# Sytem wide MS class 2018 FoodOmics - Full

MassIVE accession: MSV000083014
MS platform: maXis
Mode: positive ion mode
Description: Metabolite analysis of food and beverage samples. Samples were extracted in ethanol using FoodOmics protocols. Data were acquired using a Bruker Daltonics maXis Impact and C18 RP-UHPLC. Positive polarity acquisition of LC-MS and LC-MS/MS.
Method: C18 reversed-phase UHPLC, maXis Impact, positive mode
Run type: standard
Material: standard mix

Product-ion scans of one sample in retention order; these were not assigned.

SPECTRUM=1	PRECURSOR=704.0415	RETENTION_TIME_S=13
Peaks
90.9774, 70 | 158.9646, 221 | 226.9508, 1000 | 227.9555, 45 | 294.9398, 51 | 362.9255, 126 | 430.9127, 77 | 644.0086, 155 | 645.0124, 44
$$$$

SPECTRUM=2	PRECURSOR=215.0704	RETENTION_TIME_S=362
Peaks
131.9252, 82 | 184.1125, 887 | 185.1142, 202 | 190.0484, 104 | 212.1077, 1000 | 213.1133, 93
$$$$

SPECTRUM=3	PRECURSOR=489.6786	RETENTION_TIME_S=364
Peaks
268.0970, 379 | 269.1004, 76 | 276.0911, 53 | 294.1012, 38 | 305.0833, 43 | 314.0860, 289 | 315.0913, 26 | 316.0854, 38 | 319.0979, 141 | 328.1021, 533
329.1050, 63 | 333.1133, 348 | 334.1025, 44 | 342.1178, 1000 | 343.1209, 102 | 378.0851, 32 | 388.1070, 87 | 489.6783, 58
$$$$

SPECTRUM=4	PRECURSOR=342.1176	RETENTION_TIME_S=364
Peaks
163.0248, 65 | 181.0384, 62 | 184.1109, 59 | 212.1072, 108 | 240.0682, 44 | 258.0815, 71 | 268.0970, 1000 | 269.0993, 218 | 276.0923, 127 | 286.1059, 94
294.1012, 115 | 314.0895, 125 | 316.0851, 123 | 319.0950, 48 | 328.1024, 147 | 334.0968, 190 | 335.1023, 38 | 342.1177, 136
$$$$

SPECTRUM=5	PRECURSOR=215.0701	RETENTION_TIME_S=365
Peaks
56.9667, 61 | 156.0805, 103 | 162.0909, 80 | 168.0857, 72 | 184.1123, 1000 | 185.1160, 114 | 190.0853, 71 | 196.1152, 99 | 212.1069, 752 | 213.1093, 146
$$$$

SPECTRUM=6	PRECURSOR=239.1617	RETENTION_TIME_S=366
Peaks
184.1138, 356 | 189.5472, 496 | 203.5620, 739 | 212.1057, 1000
$$$$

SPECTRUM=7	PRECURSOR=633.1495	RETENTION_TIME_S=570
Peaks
355.0659, 31 | 356.0703, 22 | 357.0688, 65 | 633.1503, 1000
$$$$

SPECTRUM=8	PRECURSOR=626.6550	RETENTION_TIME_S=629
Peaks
456.9897, 67 | 478.9912, 88 | 540.0079, 56 | 541.0043, 151 | 542.0027, 51 | 559.0146, 63 | 622.0262, 43 | 623.0316, 1000 | 624.0338, 488 | 625.0334, 60
$$$$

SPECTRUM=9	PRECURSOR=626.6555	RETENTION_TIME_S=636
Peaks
331.9551, 43 | 351.9549, 47 | 395.9720, 48 | 413.9807, 40 | 475.9918, 61 | 477.0081, 45 | 477.9915, 67 | 478.9913, 52 | 541.0074, 144 | 542.0115, 60
559.0176, 64 | 622.0276, 35 | 622.9475, 45 | 623.0323, 1000 | 624.0328, 726 | 625.0260, 58
$$$$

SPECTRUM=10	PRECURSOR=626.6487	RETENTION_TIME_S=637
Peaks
332.9580, 42 | 394.9673, 34 | 413.9770, 32 | 456.9977, 50 | 476.9953, 52 | 477.9978, 34 | 478.9926, 33 | 541.0042, 167 | 542.0186, 61 | 559.0139, 63
560.0154, 33 | 622.0250, 48 | 623.0322, 1000 | 624.0345, 723 | 625.0299, 109
$$$$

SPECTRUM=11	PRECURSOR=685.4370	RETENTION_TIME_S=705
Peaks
173.9877, 39 | 685.4387, 1000
$$$$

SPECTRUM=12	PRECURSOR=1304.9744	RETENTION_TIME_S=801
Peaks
264.8718, 50 | 266.9073, 29 | 622.0452, 38 | 681.9534, 35 | 701.9609, 1000 | 702.9648, 132 | 703.9611, 442 | 704.9468, 48 | 711.9573, 104 | 713.9528, 34
1304.9836, 89
$$$$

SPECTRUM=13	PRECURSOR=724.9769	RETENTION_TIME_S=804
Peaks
582.0139, 46 | 602.0244, 88 | 644.0139, 179 | 681.9554, 136 | 701.9601, 1000 | 702.9530, 76 | 703.9573, 416 | 704.9615, 53 | 711.9598, 58 | 713.9463, 47
$$$$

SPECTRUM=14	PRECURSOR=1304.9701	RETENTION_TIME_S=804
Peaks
282.8815, 37 | 622.0317, 24 | 681.9576, 29 | 701.9613, 1000 | 702.9614, 110 | 703.9594, 488 | 704.9535, 49 | 705.9758, 28 | 711.9593, 93 | 712.9568, 27
1304.9695, 130
$$$$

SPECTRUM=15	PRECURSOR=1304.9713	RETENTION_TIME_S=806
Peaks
622.0267, 23 | 681.9554, 34 | 701.9609, 1000 | 702.9624, 157 | 703.9589, 480 | 704.9587, 47 | 711.9555, 61 | 1304.9683, 127
$$$$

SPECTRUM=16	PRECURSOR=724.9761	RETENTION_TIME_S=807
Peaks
266.9122, 31 | 582.0200, 75 | 602.0272, 60 | 644.0169, 65 | 681.9561, 69 | 683.9536, 57 | 701.9604, 1000 | 702.9583, 147 | 703.9614, 425 | 704.9594, 43
711.9572, 85 | 713.9581, 38 | 724.9868, 27
$$$$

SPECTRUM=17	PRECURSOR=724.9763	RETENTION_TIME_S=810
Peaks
582.0145, 52 | 602.0197, 59 | 622.0392, 29 | 637.9496, 43 | 644.0057, 62 | 645.0241, 29 | 681.9506, 138 | 683.9369, 35 | 701.9623, 1000 | 702.9620, 153
703.9583, 346 | 704.9581, 66 | 711.9565, 77 | 713.9525, 41 | 724.9803, 67
$$$$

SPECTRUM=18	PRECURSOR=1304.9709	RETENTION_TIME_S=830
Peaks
622.0318, 62 | 701.9604, 1000 | 702.9620, 186 | 703.9611, 323 | 704.9667, 155 | 711.9487, 55 | 1304.9683, 112
$$$$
